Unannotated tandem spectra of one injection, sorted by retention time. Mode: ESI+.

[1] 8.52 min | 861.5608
strong (>30%): 344.9584 517.0582 844.4771 365.9629 843.0773 842.2006 842.4529 798.3351 401.1156 843.3534

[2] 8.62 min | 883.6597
strong (>30%): 539.0300 864.4054 711.1624 865.1802 513.0570 866.7288 712.3504 867.3715 795.2949 512.8142

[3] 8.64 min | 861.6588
strong (>30%): 843.5082 842.3596 806.3356 826.2830 703.2682 607.0845 565.1793 436.9021 762.0533 662.8661

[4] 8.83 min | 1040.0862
strong (>30%): 520.2012 502.2033 521.1588
medium (5-30%): 534.2340 503.1885 703.2968 522.1128 504.2078
weak (<5%): 1022.5372

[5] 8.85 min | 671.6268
strong (>30%): 501.2274 500.2287 397.0520
medium (5-30%): 603.4905 653.3517 652.3814 206.1468 636.4217 655.4911 484.2625

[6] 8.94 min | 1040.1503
strong (>30%): 520.1272 1003.4398 836.3349 1022.1245 913.3702 502.2142 997.3706 1020.4332 887.3654 939.2410

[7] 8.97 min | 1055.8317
strong (>30%): 711.1944 539.0712 883.2999 712.1763
medium (5-30%): 884.2980 685.2316 857.3009 513.0281 366.9247 565.1122

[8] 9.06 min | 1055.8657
strong (>30%): 711.1962 789.2189 538.9910 765.3808 565.0316
medium (5-30%): 340.8755 884.3849 651.1921 367.0948 540.0046

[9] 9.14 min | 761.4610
strong (>30%): 743.3929 744.4714 539.2088 742.4448
medium (5-30%): 557.1952 370.9492 522.9875 337.0076 355.8169 354.9119

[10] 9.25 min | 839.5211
strong (>30%): 821.2967 822.2348 604.2880
medium (5-30%): 822.4442 605.1467 820.2559 823.3391 606.2515 822.7697 603.0024

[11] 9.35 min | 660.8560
strong (>30%): 324.9791 359.0151
medium (5-30%): 521.0229 522.0063 644.1584 642.2026 641.2439 534.1309 326.0027 547.1160

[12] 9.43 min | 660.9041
strong (>30%): 643.8046 366.9031 559.2208 641.3932 266.8617 558.3259 466.9596 640.5535 420.3357 626.4599

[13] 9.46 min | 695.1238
strong (>30%): 693.3942
medium (5-30%): 396.3984 676.3953 677.4695 298.2193 565.0845 678.2735 282.8656 675.2928 356.1158

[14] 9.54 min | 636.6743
strong (>30%): 435.1656 484.1781 617.1977 603.2407 603.9650 599.2092 619.5244 437.1467 206.0532 567.2094

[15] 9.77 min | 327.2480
strong (>30%): 198.9335 230.9778 229.9178 131.0461
medium (5-30%): 294.9347 190.9497 132.1393 312.9585 231.9621 199.9847

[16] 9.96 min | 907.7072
strong (>30%): 703.3127 685.3349 889.3950
medium (5-30%): 704.3109 727.3586 541.2286 355.0099 517.0675 499.1039 523.2791

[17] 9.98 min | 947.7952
strong (>30%): 575.1992 761.3950
medium (5-30%): 576.1869 743.3732 762.3732 370.9532 785.5078 831.4147 413.0780 744.3997

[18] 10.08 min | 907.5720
strong (>30%): 703.3062 889.4006 727.3441
medium (5-30%): 685.2142 702.3458 888.4818 354.9178 890.3579 686.3517 541.0857

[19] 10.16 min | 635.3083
strong (>30%): 328.9870
medium (5-30%): 330.0366 327.9688 327.0802
weak (<5%): 599.1063

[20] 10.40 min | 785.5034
strong (>30%): 767.3383 707.3568 725.3131 523.1449 337.0485 414.7187 768.4280
medium (5-30%): 521.0402 766.5571 708.2111

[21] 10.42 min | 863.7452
strong (>30%): 659.2464 845.4333 683.1776
medium (5-30%): 660.2203 683.3870 665.2318 684.3509 641.2191 846.4318 682.7495

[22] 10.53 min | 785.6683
strong (>30%): 582.1884 766.3682 706.7714 769.4674 767.3348 395.1041 749.4286 768.4835 598.1106 766.1232

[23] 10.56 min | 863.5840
strong (>30%): 721.3303 633.1769 632.2236
medium (5-30%): 634.1103 847.5573 659.3429 513.9380 632.9052 845.4816 844.5231

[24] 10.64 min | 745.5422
strong (>30%): 541.2047 727.3278 354.9507
medium (5-30%): 336.9999 547.1616 523.1626 373.0216 728.3690 542.2067 726.9362

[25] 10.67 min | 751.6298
strong (>30%): 569.1635 733.4550 552.2972 570.2091 734.2822 732.3005 553.3702 588.4271 572.5104
medium (5-30%): 524.1624

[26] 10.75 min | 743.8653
strong (>30%): 725.3610 523.2123 665.3495 337.0306 355.0171
medium (5-30%): 414.9583 521.1227 522.9061 726.3536 541.1780

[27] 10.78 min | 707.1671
strong (>30%): 623.1439 624.1965 625.1934 525.1331
medium (5-30%): 623.8566 622.4586 626.1533 605.1530 624.7593 573.2325

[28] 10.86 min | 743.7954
strong (>30%): 725.3258 726.3799 355.0132 523.0294 724.7260 727.3398 370.8843 414.9257 336.6757 557.2233

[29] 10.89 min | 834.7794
strong (>30%): 817.4961 818.5052
medium (5-30%): 571.1281 573.0646 816.5563 815.3430 635.2625 572.1067 458.9000 271.0222

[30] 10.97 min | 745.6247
strong (>30%): 541.2236 523.1796 727.4247 727.1734 372.7815 337.0300 354.8246
medium (5-30%): 373.0479 355.0818 542.2256

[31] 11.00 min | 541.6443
strong (>30%): 523.1615 187.0072 524.1799
medium (5-30%): 169.0130 337.0341 355.0126 356.0395 525.2272 338.0620 505.1544

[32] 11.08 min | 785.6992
strong (>30%): 581.2819 669.3365 395.0557 599.2739 413.0771 582.3588
medium (5-30%): 765.4466 670.3302 597.2581 600.2875

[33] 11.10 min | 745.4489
strong (>30%): 725.3541 370.9890 728.3215 726.2431 354.9122 727.3826 523.1332 587.3249 727.1207 541.0785

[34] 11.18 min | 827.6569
strong (>30%): 623.2441 712.3289 711.3412 437.0931 641.3257 624.2213 640.3885 767.4214 784.3307 639.3282

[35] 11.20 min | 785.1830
strong (>30%): 581.2783 523.1969 244.0392 261.9628 767.3556 395.0637 599.4162 669.4516 766.4105 413.0102

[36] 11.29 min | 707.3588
strong (>30%): 587.3313
medium (5-30%): 588.3030 625.1714 589.2861 607.1752
weak (<5%): 624.6664

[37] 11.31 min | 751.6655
strong (>30%): 631.3781 632.3869
medium (5-30%): 633.3210

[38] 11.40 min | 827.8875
strong (>30%): 641.3511 623.3347 767.4655 437.0962 413.1041 642.3348
medium (5-30%): 768.4863 624.2875 377.0715 581.3125

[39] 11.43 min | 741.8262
strong (>30%): 555.2335 395.0714 581.2413 369.0590
medium (5-30%): 556.2520 679.4432 582.2186 396.0783 370.1042 437.0541

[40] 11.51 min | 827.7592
strong (>30%): 623.3260 641.3590 711.3516 437.0963 767.4567 823.5435 413.1063 642.3313 624.3295
medium (5-30%): 712.3572

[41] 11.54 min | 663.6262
strong (>30%): 439.0028 455.0116
medium (5-30%): 440.0061 581.0220 381.0207 631.2123 312.9517 511.0805 632.2007 440.9937

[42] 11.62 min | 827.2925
strong (>30%): 641.2980 623.2928 624.2696 767.4913 437.0708 413.0648 581.2758
medium (5-30%): 711.2988 768.4297 642.2749

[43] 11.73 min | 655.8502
strong (>30%): 375.1032 393.0917
medium (5-30%): 376.1197 377.1479 394.1050 251.0663 378.1730 500.3077 637.3762 304.9927

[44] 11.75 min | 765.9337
strong (>30%): 563.2979 581.2418 599.3350 747.3890 484.2241 395.0135 746.4852 376.1073 482.2515 602.4388

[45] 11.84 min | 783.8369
strong (>30%): 597.2998 623.3156 437.0753 723.4366 598.2698
medium (5-30%): 369.0775 624.3013 724.4003 377.0577 537.1698

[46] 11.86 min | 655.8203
strong (>30%): 608.9973 375.1430 639.2860 609.2042 610.0995 377.0140 638.5818
medium (5-30%): 639.5147 392.9742 450.0220

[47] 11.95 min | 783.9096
strong (>30%): 597.3004 623.3035 723.4139 437.0592
medium (5-30%): 624.3036 598.2351 369.0793 377.0743 537.2332 724.4024

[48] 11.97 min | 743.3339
strong (>30%): 726.4402 724.5197 725.4416
medium (5-30%): 564.3672 463.1058 723.4176 523.1105 665.3026 683.3214 562.2952

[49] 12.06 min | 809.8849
strong (>30%): 641.3599 605.3077 642.3293
medium (5-30%): 413.0874 437.0855 581.3090 749.4442 606.3016 419.0765 750.4589

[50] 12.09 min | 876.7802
strong (>30%): 283.2099 859.3810 795.3279 858.6267 465.1489 793.4109 858.3989 596.2111 602.2124 793.0109

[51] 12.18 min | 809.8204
strong (>30%): 641.3232 807.5672 605.2098
medium (5-30%): 749.4423 581.3314 606.3145 642.3804 413.0629 437.0550 640.3669

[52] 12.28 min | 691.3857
strong (>30%): 609.2186 359.0504 610.1652
medium (5-30%): 609.8027 577.1748 360.0618 545.1576 578.1969 345.0641
weak (<5%): 327.0611

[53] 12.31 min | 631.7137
strong (>30%): 423.0296 599.2104
medium (5-30%): 423.9555 440.9804 600.1354 603.2166 455.0751 390.9935 229.9799 442.0188

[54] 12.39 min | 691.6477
strong (>30%): 609.2004
medium (5-30%): 610.1934 611.1754 359.0885 609.6475 305.0714 577.1489 360.0650 578.1107 546.1876

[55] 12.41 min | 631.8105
strong (>30%): 422.9866 425.0211 441.0063 599.1776
medium (5-30%): 424.0079 600.2149 326.9459 601.1519 393.0715 442.0204

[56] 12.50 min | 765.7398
strong (>30%): 597.2982 605.3130 749.3796 598.2659
medium (5-30%): 369.0875 705.4055 763.4902 437.0624 537.2180 606.3003

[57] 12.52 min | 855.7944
strong (>30%): 669.3142 838.5203 581.2592 837.5311 767.6304 573.2892 598.4058 670.3054 483.1125 582.3105

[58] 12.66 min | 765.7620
strong (>30%): 749.3553 484.2177 597.2888 682.4377 605.2476 748.4732 482.1798 747.3978 502.2596 705.3605

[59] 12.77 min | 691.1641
strong (>30%): 609.1464 305.0339
medium (5-30%): 687.3941 610.1063 273.0462 609.7830 577.2067 545.1507 689.4348 608.3076

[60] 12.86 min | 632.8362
strong (>30%): 425.0449
medium (5-30%): 443.0484 425.9825 381.0876 601.1771 423.0237
weak (<5%): 444.0150

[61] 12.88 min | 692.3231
strong (>30%): 611.1438
medium (5-30%): 309.1244 609.2045 305.0069 610.2426 307.1556 611.9812 690.4641 608.9386 579.1648

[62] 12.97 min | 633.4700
strong (>30%): 425.0048
medium (5-30%): 443.0556 230.9013 425.9764 551.2762 631.3828 601.2184 602.2064 392.9644 614.4088

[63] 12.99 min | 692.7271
strong (>30%): 611.2573 305.0479 612.1177 609.2341 610.2942 659.2990 273.0735 608.6207 676.3151 605.7045

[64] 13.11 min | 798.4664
strong (>30%): 780.5139 781.4877
medium (5-30%): 711.4622 541.2208 778.5209 515.2371 542.2500 739.5601 712.3411 625.3884

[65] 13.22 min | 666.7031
strong (>30%): 283.1538 309.1633 310.1408
medium (5-30%): 284.1353 353.0536 385.3297 311.1192 410.2375 409.1891 646.7412

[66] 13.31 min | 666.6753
strong (>30%): 283.0627 648.4482 583.2469 649.2418 309.1068 422.0844
medium (5-30%): 366.9282 542.2955 584.2048 607.3307

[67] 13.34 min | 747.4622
strong (>30%): 463.1031 687.4447 727.4558 745.4891 659.3849
medium (5-30%): 701.5660 730.4744 711.4177 728.5073 565.4105

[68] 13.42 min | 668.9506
strong (>30%): 311.1321 283.1452
medium (5-30%): 312.1572 284.1770

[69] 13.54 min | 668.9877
strong (>30%): 311.1505 283.0895 312.1464
medium (5-30%): 284.2093 499.2606 585.2177 313.2092 285.0529 630.3973 623.2716

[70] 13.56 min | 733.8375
strong (>30%): 716.3145 551.2571 715.5011 456.1831 714.4348 477.2599 604.2394 533.1533 615.3383 689.6709

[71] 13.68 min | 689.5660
strong (>30%): 507.1561 609.2328 405.0194 504.1344 687.3773 670.3848 617.4095 629.2437 269.1148 631.3348

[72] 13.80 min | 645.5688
strong (>30%): 628.4345 515.0691 500.2719 645.5753 615.2856 627.3041 474.0844 564.4547 390.8662 563.2547

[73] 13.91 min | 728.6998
strong (>30%): 711.4326 712.3825
medium (5-30%): 459.0533 385.0967 340.9033 710.4797 623.3104 309.0272 264.9984
weak (<5%): 370.9271

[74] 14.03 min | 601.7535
strong (>30%): 582.4354 471.1061 583.3912 557.3489
medium (5-30%): 318.1019 348.9988 282.1498 558.6155 564.5483 548.3854

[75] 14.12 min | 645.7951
strong (>30%): 515.1173 613.3225 591.2407 377.9594 363.0187 425.2095 445.1157 598.4716 628.4905 436.9279

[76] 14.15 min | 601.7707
strong (>30%): 582.4562 471.2036
medium (5-30%): 583.3879 521.1575 583.6305 557.1868 584.4674 251.1158 532.2717 472.1219

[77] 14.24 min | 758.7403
strong (>30%): 480.2134 478.1890 498.2460
medium (5-30%): 481.2640 496.2134 479.2229 499.1964 497.1708 236.0623 482.1485

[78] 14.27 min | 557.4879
strong (>30%): 539.3033 460.1799 540.3673 484.3028 296.2533 202.8420 312.1154 370.9591
medium (5-30%): 444.2083 254.0835

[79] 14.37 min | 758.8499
strong (>30%): 480.1926 478.1789 481.2787 498.2188
medium (5-30%): 479.1334 496.2377 497.2093 351.0234 673.6326 575.5535

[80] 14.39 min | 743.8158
strong (>30%): 543.2231
medium (5-30%): 544.1865 663.3117 571.2110 499.1476 664.4030 517.2709 411.0156
weak (<5%): 545.3192 603.3943

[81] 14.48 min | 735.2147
strong (>30%): 733.5394 502.0876 654.3891 341.0229 519.2089 520.1770 654.0173
medium (5-30%): 653.2460 717.4019 655.0211

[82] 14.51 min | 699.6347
strong (>30%): 499.1607
medium (5-30%): 489.1100 500.2076 206.9102 519.2582 500.8662 501.1633 527.1631 555.1531 653.4320

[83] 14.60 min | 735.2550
strong (>30%): 340.9320
medium (5-30%): 733.4445 716.3940 654.2830 715.4209 453.0724 575.3036 341.9932 478.1052 655.0305

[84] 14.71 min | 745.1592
strong (>30%): 663.3406 664.3597
medium (5-30%): 607.3408 665.2335 608.2717 665.4754

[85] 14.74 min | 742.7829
strong (>30%): 663.3557
medium (5-30%): 664.3543 607.2979

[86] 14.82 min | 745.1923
strong (>30%): 663.3613 664.3530
medium (5-30%): 607.3381 665.4141 608.2784

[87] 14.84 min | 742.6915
strong (>30%): 663.3757
medium (5-30%): 664.3570 607.3293

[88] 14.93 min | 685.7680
strong (>30%): 555.1781 667.4702 405.9905 666.8066 403.0530 646.4915 599.1482 364.3343 428.9828 427.1679

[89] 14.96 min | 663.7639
strong (>30%): 305.0067 273.0099 607.2834
medium (5-30%): 551.1330 552.1595 608.2255 227.0961 202.9880 495.1129 306.0035

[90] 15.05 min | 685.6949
strong (>30%): 667.3093 372.0932 429.0789 666.5455 475.1906 439.1486 387.1713 683.8967 604.2408 433.1783

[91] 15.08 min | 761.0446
strong (>30%): 480.1919 498.2264 482.2020 481.1407
medium (5-30%): 478.1833 500.2462 499.2197 236.0131 483.2517
weak (<5%): 479.2046

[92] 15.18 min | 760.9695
strong (>30%): 480.2016 498.1968 482.1916 481.2020
medium (5-30%): 478.1443 500.2337 499.2432 483.2386 235.9681 479.2751

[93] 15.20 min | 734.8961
strong (>30%): 456.1956 478.1961 474.1838
medium (5-30%): 235.9773 496.2042 457.1269 479.1816 475.2385 497.1567 498.2148

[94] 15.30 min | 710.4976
strong (>30%): 530.3170 276.0838 531.3740 548.4574 664.3845
medium (5-30%): 259.1705 277.1180 532.4297 608.2371 518.1472

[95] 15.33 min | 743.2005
strong (>30%): 663.3275 657.4631
medium (5-30%): 664.4688 664.2210 607.3444 431.2267 401.4583 665.5463 515.2260 487.0529

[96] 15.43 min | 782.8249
strong (>30%): 695.4985 738.4285 499.1158 697.5529 280.9594 737.3030 339.0531 675.5553 502.1422 502.3394

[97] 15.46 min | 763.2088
strong (>30%): 529.2196 681.3558 547.2365 530.2661 682.1537 413.0548
medium (5-30%): 681.0080 548.2892 682.3430 480.2133

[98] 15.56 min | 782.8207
strong (>30%): 349.1467 441.8343 504.1197 766.4531 619.4281 520.3349 531.2727 543.2403 764.7720 502.1888

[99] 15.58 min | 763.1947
strong (>30%): 621.4089 719.2943 622.4224
medium (5-30%): 623.4009 682.3673 720.4185 719.4243 639.4725 530.1510 479.1576

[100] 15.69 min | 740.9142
strong (>30%): 599.3982 600.4222
medium (5-30%): 663.4278 601.4751
weak (<5%): 607.2666

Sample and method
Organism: Fungi
Acquired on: amaZon X
Preparation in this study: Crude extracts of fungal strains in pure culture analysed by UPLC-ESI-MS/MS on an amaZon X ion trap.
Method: UPLC-ESI-MS/MS, amaZon X
Setting: root endosphere isolate
Material: crude extract of pure fungal culture
Title: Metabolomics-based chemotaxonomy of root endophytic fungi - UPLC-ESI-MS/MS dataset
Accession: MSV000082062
